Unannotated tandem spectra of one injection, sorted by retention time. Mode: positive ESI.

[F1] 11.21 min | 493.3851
106.0690	7
119.0847	7
147.0823	6
158.9688	6
223.1279	13
269.1370	22
270.1390	5
277.3027	6
381.2579	99
382.2665	21
493.3803	100

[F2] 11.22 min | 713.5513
117.0899	9
137.0956	8
149.0969	12
291.2108	10
323.2566	26
367.3526	8
645.4180	8
645.4586	11
646.4391	9
709.5909	17
710.5968	24
711.5264	15
711.5774	22
713.5546	100

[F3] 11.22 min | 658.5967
93.0669	10
125.0970	9
305.3110	7
309.2772	100
310.2843	28
311.2903	41
345.2373	19
399.2034	7
400.2140	8
401.2302	10
403.2487	11
404.2473	19
655.5031	8
656.4835	10

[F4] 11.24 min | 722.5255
117.0905	4
175.1308	5
186.1230	3
233.1727	7
283.2622	100
284.2650	18
307.2632	8
389.2567	5
447.2925	5
505.3291	6
563.3729	5
621.4140	4
679.4589	5
720.6322	39

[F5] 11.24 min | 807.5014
283.2620	25
307.2665	6
308.2634	3
309.2729	5
324.2630	3
327.2074	3
337.1028	32
338.1083	5
381.2636	10
479.3575	4
493.3842	100
494.3878	33
495.3945	6
804.6179	4

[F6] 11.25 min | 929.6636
117.0919	23
157.1208	38
159.1381	27
233.1708	37
244.1631	21
447.2903	22
563.3851	17
737.5084	20
925.6724	17
926.6891	24
927.1742	21
927.6710	29
928.1582	23
929.6710	100

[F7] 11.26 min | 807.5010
177.1118	3
283.2609	12
284.2616	5
307.2675	4
323.2576	2
337.1040	33
338.1073	7
381.2594	5
493.3845	100
494.3888	35
495.3900	6
803.5106	3
804.6239	3
805.6567	3

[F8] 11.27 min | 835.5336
117.0874	3
145.1032	3
233.1688	3
309.2773	31
310.2834	10
365.1355	88
366.1353	12
381.2628	3
493.3863	100
494.3907	26
495.3925	5
550.4327	2
832.6273	4
833.6700	4

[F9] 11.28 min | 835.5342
309.2780	32
310.2784	17
311.2871	4
365.1365	52
366.1398	8
493.3851	100
494.3911	19
495.3887	8
764.5788	4
765.5989	4
831.6169	4
833.5648	4
833.6396	6
833.6924	4

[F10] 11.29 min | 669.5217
323.2604	15
325.1951	11
329.2150	6
343.2223	8
359.2098	7
365.1382	11
367.2224	6
383.2232	6
385.2339	18
387.2476	8
666.6057	10
667.4420	8
667.5126	17
669.5255	100

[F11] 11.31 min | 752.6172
227.1992	100
228.2014	14
283.2624	4
293.2124	3
309.2804	6
310.2812	3
311.2924	5
312.2969	3
359.2693	3
471.3068	2
748.5625	6
749.5577	10
750.5593	4
752.6074	82

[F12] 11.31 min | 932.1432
157.1234	27
175.1344	21
233.1753	21
244.1659	18
273.1853	26
302.2075	20
447.2996	15
505.3377	20
621.4232	19
679.4627	15
929.1646	54
929.6688	86
930.1710	35
932.1487	100

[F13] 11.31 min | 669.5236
228.2022	7
323.2500	13
325.1945	7
343.2293	7
365.1285	9
383.2192	10
385.1976	15
385.2361	13
387.2503	15
388.2461	8
666.5715	8
667.4810	14
667.5365	11
669.5256	100

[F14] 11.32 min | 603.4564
89.0605	8
108.0773	7
255.2322	7
283.2618	8
316.1653	8
317.1711	20
318.1788	8
319.1854	100
319.2357	8
447.2957	10
563.3796	7
600.4467	9
601.4849	17
603.4609	16

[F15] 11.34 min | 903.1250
117.0912	20
157.1230	18
175.1336	34
186.1230	29
233.1738	36
244.1644	23
447.2951	24
621.4269	16
679.4534	17
795.5261	20
899.6799	22
900.6471	42
901.1453	20
903.1180	100

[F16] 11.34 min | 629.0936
157.1238	10
175.1333	14
283.2614	100
284.2692	11
307.2603	18
323.2550	12
389.2495	12
447.2890	15
505.3288	11
563.3757	12
621.4149	12
625.5062	8
627.4631	17
629.0922	38

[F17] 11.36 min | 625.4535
117.0896	59
175.1341	85
186.1228	50
233.1729	88
291.2167	42
389.2514	95
445.2734	34
447.2941	100
448.2921	44
505.3312	90
563.3760	68
621.4155	75
623.4801	40
623.5244	35

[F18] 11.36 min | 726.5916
119.0862	4
262.2505	12
263.2550	5
380.2405	6
409.2703	7
447.2878	6
448.3069	4
546.5234	7
563.3705	4
621.4194	4
679.4595	6
723.5778	19
724.5603	10
726.5930	100

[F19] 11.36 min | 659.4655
149.0970	4
231.0677	4
309.2772	100
310.2768	24
311.2911	12
319.1870	5
345.2054	8
346.2169	4
373.2288	7
403.2457	4
473.3488	5
657.4846	16
657.5399	10
659.4669	74

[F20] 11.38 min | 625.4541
117.0896	51
157.1220	38
175.1321	100
215.1461	30
233.1740	79
291.2151	34
331.2066	39
389.2502	53
447.2903	70
505.3312	49
563.3749	58
621.4193	58
622.4219	30
623.5220	41

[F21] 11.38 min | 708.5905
133.0848	2
203.1818	2
207.1289	2
227.1994	100
228.2034	13
283.2641	4
311.2873	5
315.2917	2
365.1378	12
366.1407	4
705.5176	4
706.4769	3
708.5825	69

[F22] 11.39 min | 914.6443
115.0766	20
175.1312	42
233.1732	36
273.1857	14
287.1821	14
291.2161	18
475.2880	14
796.5616	16
911.6589	60
911.7214	26
912.1608	25
912.6637	43
912.7226	37
914.6409	100

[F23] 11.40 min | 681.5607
209.1191	2
283.2619	6
284.2651	5
285.2683	2
297.1670	2
337.1026	5
343.2235	2
361.2398	3
365.1354	6
366.1367	3
401.2299	5
678.5335	2
679.5486	8
681.5630	100

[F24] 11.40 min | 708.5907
133.0820	5
227.1991	100
228.2025	17
311.2938	5
365.1320	11
401.2256	2
708.5826	51

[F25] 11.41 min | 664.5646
105.0678	2
159.1157	3
163.1123	2
173.1358	3
201.1600	4
227.1989	100
228.2026	11
365.1430	2
381.2839	2
465.3813	3
661.4793	2
661.5244	4
662.4592	2
662.5292	2

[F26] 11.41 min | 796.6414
183.2121	6
227.1987	88
228.1980	10
283.2618	11
297.2762	10
310.2835	12
325.1986	7
443.3419	6
483.3835	8
597.4441	7
793.5621	15
793.6199	10
794.6107	8
796.6332	100

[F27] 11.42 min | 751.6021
123.0820	2
227.2001	51
228.2039	4
229.2042	2
271.2236	2
283.2605	4
309.2779	8
310.2779	9
311.2928	8
747.6497	2
748.5754	3
748.6306	2
749.5712	3
751.6048	100

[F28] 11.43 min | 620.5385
107.0840	7
117.0908	12
175.1307	18
227.1986	100
228.2010	13
233.1738	14
307.1854	13
389.2480	8
425.3252	9
447.2900	7
563.3737	7
617.4704	10
618.4722	9
620.5390	16

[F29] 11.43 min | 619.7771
117.0902	6
175.1310	16
227.1991	100
228.2013	12
233.1706	6
251.1859	5
307.1879	7
309.2271	6
447.2848	5
483.3434	5
505.3292	9
563.3782	6
617.4792	9
617.5255	6

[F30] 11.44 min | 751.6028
111.1166	2
227.1987	55
228.2033	8
283.2618	4
309.2805	10
310.2798	11
311.2893	7
312.3003	2
327.1976	3
411.3700	2
748.5391	2
748.5807	3
749.5784	6
751.6029	100

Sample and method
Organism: Homo sapiens
Mass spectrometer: maXis
Study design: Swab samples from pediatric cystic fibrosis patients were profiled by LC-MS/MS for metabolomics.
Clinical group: pediatric cystic fibrosis
Method: maXis LC-MS/MS
Dataset: Pediatric CF samples
MassIVE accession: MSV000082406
